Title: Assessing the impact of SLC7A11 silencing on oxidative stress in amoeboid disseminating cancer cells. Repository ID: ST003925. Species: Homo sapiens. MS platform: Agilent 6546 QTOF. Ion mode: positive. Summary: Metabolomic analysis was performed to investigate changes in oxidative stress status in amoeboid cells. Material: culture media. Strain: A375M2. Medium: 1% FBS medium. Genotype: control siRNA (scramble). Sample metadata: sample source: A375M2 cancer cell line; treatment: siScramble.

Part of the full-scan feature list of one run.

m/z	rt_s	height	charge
214.917	352	1.4e5	-
390.880	352	5.0e4	-
113.070	363	5.1e4	1
155.080	364	3.8e5	1
126.054	364	3.3e5	1
198.952	364	5.8e4	-
201.085	364	5.6e4	1
215.015	366	7.6e4	1
406.942	367	6.2e4	1
171.112	379	5.8e4	-
130.049	386	4.2e5	1
132.101	386	2.4e5	1
110.059	391	6.2e4	-
565.219	393	8.7e4	-
316.086	394	7.9e4	-
295.107	395	3.7e5	1
486.032	396	6.4e4	-
346.010	396	5.2e4	-
294.104	399	2.7e6	-
310.075	399	5.5e4	-
209.091	400	1.3e6	1
255.096	400	8.8e5	1
272.122	400	7.2e5	1
226.117	400	3.5e5	1
181.096	400	2.2e5	1
156.064	400	1.8e5	1
314.205	400	9.4e4	1
227.101	400	5.9e4	1
152.069	403	1.1e6	1
134.059	403	4.7e5	1
170.080	403	3.0e5	1
124.075	403	2.0e5	1
185.091	403	1.1e5	1
559.138	403	5.5e4	1
106.064	403	5.4e4	-
601.152	405	2.5e5	1
619.163	407	2.6e6	1
490.121	407	2.0e5	1
1237.318	407	1.4e5	1
618.162	407	1.4e5	-
361.079	407	1.3e5	1
180.035	407	8.5e4	-
541.127	407	8.4e4	1
311.093	407	8.2e4	1
412.085	407	8.2e4	1
182.051	407	7.0e4	-
231.042	407	5.6e4	1
300.165	408	3.8e6	1
195.111	409	4.8e5	1
241.117	409	1.1e5	1
130.097	409	7.4e4	-
657.110	409	6.5e4	1
138.065	410	3.7e5	1
198.086	410	3.0e5	1
211.106	410	2.9e5	1
641.144	410	2.5e5	1
257.111	410	1.0e5	1
193.096	410	5.6e4	-
169.096	410	5.3e4	-
180.075	411	7.5e4	1
156.075	413	1.6e5	1
303.104	413	1.5e5	1
281.123	414	4.1e6	1
235.117	414	3.2e6	1
110.070	414	3.1e5	1
109.063	414	3.1e5	-
252.056	414	1.7e5	1
162.065	414	1.1e5	1
274.038	414	7.1e4	1
206.051	414	6.8e4	1
237.132	414	5.8e4	1
136.075	415	6.5e5	1
123.043	415	4.0e5	1
119.048	415	1.8e5	-
165.053	415	1.5e5	1
182.080	415	1.3e5	1
147.043	415	7.6e4	1
121.064	415	5.1e4	-
301.141	417	6.6e4	1
346.010	418	6.2e4	1
294.104	420	2.3e6	1
209.091	420	1.5e6	1
255.096	420	8.7e5	1
272.122	420	5.5e5	1
130.049	420	4.5e5	1
126.054	420	4.1e5	1
226.117	420	3.2e5	1
156.064	420	2.3e5	1
110.059	420	7.8e4	1
565.218	420	6.9e4	1
314.180	420	5.8e4	1
486.032	420	5.2e4	1
198.086	421	9.3e5	1
138.065	421	3.7e5	1
180.075	421	1.0e5	1
316.086	421	7.2e4	1
555.143	423	7.6e4	1
281.123	425	2.2e6	1
235.117	425	1.8e6	1
211.106	425	3.4e5	1
109.062	425	1.7e5	-
303.104	425	1.6e5	1
257.111	425	1.3e5	1
193.096	425	7.4e4	1
162.065	425	6.2e4	-
279.093	426	1.2e5	1
454.150	427	6.0e4	1
295.138	429	1.2e6	1
249.133	429	4.5e5	1
132.101	430	1.4e5	1
245.111	431	6.2e5	1
252.056	431	2.5e5	1
206.051	431	2.3e5	1
100.021	431	1.6e5	1
146.026	431	1.5e5	1
274.038	431	1.4e5	1
198.952	431	7.7e4	-
165.025	431	6.5e4	-
118.016	431	5.7e4	-
267.093	432	6.2e5	1
218.137	432	4.0e5	1
159.064	432	6.3e4	1
300.164	432	6.1e4	1
200.109	433	1.3e5	-
328.196	435	4.3e5	1
295.088	435	6.3e4	1
241.116	436	7.5e5	1
126.054	436	4.4e5	-
184.041	436	3.2e5	-
615.167	436	6.9e4	1
197.127	436	5.6e4	1
195.111	437	3.5e6	1
299.119	437	1.4e5	1
201.077	437	5.1e4	-
263.134	438	6.5e4	-
694.227	439	1.4e5	1
199.106	441	1.2e6	-
181.096	441	7.9e5	1
100.075	441	3.3e5	1
227.101	441	2.2e5	1
171.111	441	1.9e5	1
183.111	441	7.3e4	1
459.021	441	6.9e4	1
206.051	442	1.4e5	1
218.137	442	1.3e5	1
146.026	442	1.0e5	1
252.056	442	1.0e5	1
100.021	442	8.9e4	-
294.104	442	6.7e4	-
313.080	443	5.6e4	1
204.038	444	7.4e4	-
263.098	445	2.0e6	1
247.073	446	9.7e5	1
158.026	446	6.7e5	1
202.052	446	2.6e5	1
128.070	446	1.3e5	-
230.046	447	1.6e6	1
113.005	447	3.1e5	1
269.055	447	1.5e5	-
295.088	447	1.1e5	1
460.982	447	6.4e4	1
265.090	447	5.0e4	1
376.145	448	9.6e5	1
729.301	448	6.4e4	1
354.163	449	5.0e5	1
322.135	449	2.5e5	1
209.127	451	1.3e5	1
214.916	451	1.1e5	-
265.127	451	7.9e4	1
196.906	451	7.1e4	-
160.074	452	6.6e5	1
328.098	452	1.2e5	-
804.233	452	7.2e4	1
257.055	452	5.6e4	1
487.241	453	9.1e5	1
130.064	453	9.5e4	1
782.156	454	6.7e4	-
300.153	454	6.6e4	-
307.098	455	2.4e6	1
201.068	455	1.6e6	1
212.036	455	3.7e5	1
329.079	455	1.9e5	1
613.188	455	7.6e4	1
186.057	455	7.1e4	1
306.096	455	6.2e4	-
290.071	456	6.7e5	1
372.608	457	1.5e5	2
278.569	457	1.4e5	2
744.210	458	4.4e6	1
743.208	458	2.3e5	-
209.090	458	2.3e5	1
130.049	458	2.3e5	1
490.120	458	1.9e5	1
615.167	458	1.8e5	1
255.095	458	1.6e5	1
361.079	458	1.4e5	1
1487.410	458	1.2e5	1
666.173	458	8.6e4	1
745.266	458	5.9e4	1
436.139	459	7.8e4	1
180.035	459	7.4e4	1
311.092	459	7.0e4	1
182.051	459	6.3e4	-
143.080	459	5.8e4	-
248.061	459	5.7e4	-
412.085	459	5.6e4	1
246.045	459	5.4e4	-
238.022	459	5.3e4	-
142.031	459	5.1e4	1
726.198	460	2.5e5	1
427.089	460	8.2e4	-
255.132	461	7.8e4	1
397.206	462	4.5e6	1
209.127	462	1.3e6	1
766.190	462	2.2e5	1
391.581	463	7.5e4	2
120.043	463	5.0e4	1
419.187	464	3.3e5	1
328.098	465	1.9e5	-
195.111	466	2.2e6	1
263.098	466	7.0e5	1
241.116	466	3.7e5	1
555.142	466	3.3e5	1
214.916	466	1.1e5	-
196.906	466	8.5e4	-
577.124	466	5.4e4	1
158.959	466	5.3e4	-
118.919	466	5.2e4	-
264.143	467	2.5e5	1
201.067	470	8.5e5	1
290.071	470	4.8e5	1
212.036	470	2.1e5	1
113.004	470	1.0e5	1
613.187	470	5.7e4	1
128.069	470	5.2e4	1
329.079	471	2.2e6	1
307.098	471	1.4e6	1
158.026	471	2.7e5	1
345.051	471	7.5e4	1
351.061	471	7.1e4	1
635.169	471	6.4e4	1
149.058	471	5.8e4	-
328.078	471	5.7e4	-
468.165	474	2.4e5	1
555.142	474	1.5e5	1
490.147	474	1.5e5	1
577.123	474	6.2e4	1
105.069	475	1.4e5	1
120.080	476	1.2e7	1
103.053	476	4.4e6	1
107.048	476	7.6e5	1
105.044	476	6.7e5	1
166.085	476	3.4e5	1
131.048	476	2.0e5	1
119.072	476	1.8e5	-
102.045	476	1.4e5	-
118.064	476	1.3e5	-
188.066	476	9.3e4	1
369.109	476	8.2e4	1
121.064	476	7.5e4	-
379.994	476	6.9e4	1
398.109	477	6.4e4	1
220.116	478	1.1e6	1
202.106	478	2.2e5	1
184.095	478	1.5e5	1
264.079	478	5.4e4	-
242.098	479	3.5e6	1
461.206	479	1.8e5	1
258.063	479	6.5e4	1
434.025	479	6.4e4	-
477.171	479	6.3e4	1
367.122	480	1.2e5	1
376.127	480	7.2e4	-
496.164	481	1.5e6	1
518.145	481	3.4e5	1
495.162	481	7.6e4	-
211.143	482	1.6e7	1
169.132	482	8.9e5	1
124.074	482	8.6e5	1
138.090	482	6.2e5	1
155.080	482	4.7e5	1
183.148	482	4.6e5	1
112.111	482	4.3e5	1
126.054	482	3.3e5	-
209.126	482	3.0e5	1
140.106	482	7.8e4	-
468.128	482	7.6e4	1
143.080	482	7.4e4	1
113.070	482	6.5e4	-
458.121	483	3.0e5	1
450.154	483	9.6e4	1
295.126	484	7.5e4	1
354.163	484	5.5e4	1
383.189	484	5.0e4	1
438.138	485	4.5e5	-
436.140	489	7.9e6	1
201.067	489	8.2e5	1
158.026	489	2.9e5	1
435.138	489	1.8e5	-
267.077	489	8.3e4	-
439.140	489	8.2e4	1
598.190	489	7.4e4	1
437.185	489	6.3e4	-
128.069	489	5.7e4	1
330.109	499	8.7e4	-
1306.402	499	8.6e4	1
307.097	500	1.9e6	1
358.104	500	8.9e5	1
871.271	500	8.4e5	1
290.071	500	4.0e5	1
373.107	500	1.5e5	1
212.036	500	1.4e5	1
113.004	500	7.0e4	1
893.251	501	5.6e4	1
418.129	502	1.3e7	1
340.093	502	5.6e5	1
417.127	502	3.7e5	-
458.120	502	2.9e5	1
181.059	502	2.0e5	1
312.098	502	1.7e5	1
153.064	502	1.1e5	1
107.059	502	9.2e4	1
372.123	502	5.1e4	-
419.238	503	7.7e4	1
440.110	504	1.4e5	1
565.180	504	1.1e5	1
715.143	504	5.6e4	1
295.091	508	9.2e5	1
176.055	508	8.0e4	-
120.043	508	5.7e4	1
464.125	509	1.6e5	1
442.143	509	1.3e5	1
209.126	509	7.8e4	1
120.080	510	6.2e4	1
211.142	511	1.4e5	1
277.077	511	1.0e5	1
232.152	512	1.2e5	1
214.916	513	1.1e5	1
196.906	513	9.3e4	-
118.919	513	6.2e4	-
158.959	514	5.1e4	-
212.072	515	5.2e4	1
869.255	516	3.5e5	1
891.236	516	1.2e5	1
255.095	516	9.2e4	1
209.090	516	9.1e4	1
615.167	516	7.7e4	1
341.092	516	7.6e4	2
454.104	516	6.7e4	2
295.126	517	4.1e5	1
152.069	517	1.8e5	1
435.132	517	1.2e5	2
134.059	517	6.7e4	-
184.074	518	5.5e4	-
242.031	522	3.8e5	1
226.054	522	1.2e5	1
393.970	522	7.6e4	1
180.062	523	3.5e6	1
371.989	523	2.3e5	1
196.026	523	1.7e5	1
124.990	523	1.4e5	1
112.038	523	5.8e4	-
177.053	524	9.1e4	2
305.154	524	7.4e4	1
408.167	525	7.0e5	1
126.054	527	2.1e6	1
113.022	527	1.1e6	1
158.080	527	2.3e5	-
409.182	527	9.6e4	1
188.069	528	4.8e6	1
146.059	528	1.6e6	1
144.079	528	1.1e6	1
118.064	528	1.1e6	1
205.095	528	8.5e5	1
132.080	528	6.7e5	1
143.072	528	6.4e5	-
159.090	528	6.0e5	1
117.056	528	4.2e5	-
115.053	528	4.1e5	1
170.058	528	4.0e5	1
142.064	528	3.3e5	-
400.114	528	1.0e5	1
117.068	528	9.3e4	-
160.074	528	6.8e4	1
227.077	528	6.2e4	1
116.048	528	5.7e4	-
130.064	529	2.7e5	1
406.169	531	2.4e5	1
281.078	536	6.4e4	1
197.127	537	1.3e7	1
243.132	537	6.0e5	1
287.095	537	4.2e5	1
155.116	537	1.1e5	1
457.041	537	1.1e5	1
169.132	537	1.0e5	1
143.080	537	9.7e4	-
215.137	537	8.2e4	1
523.203	537	8.1e4	1
124.074	537	5.0e4	1
265.113	538	2.2e5	1
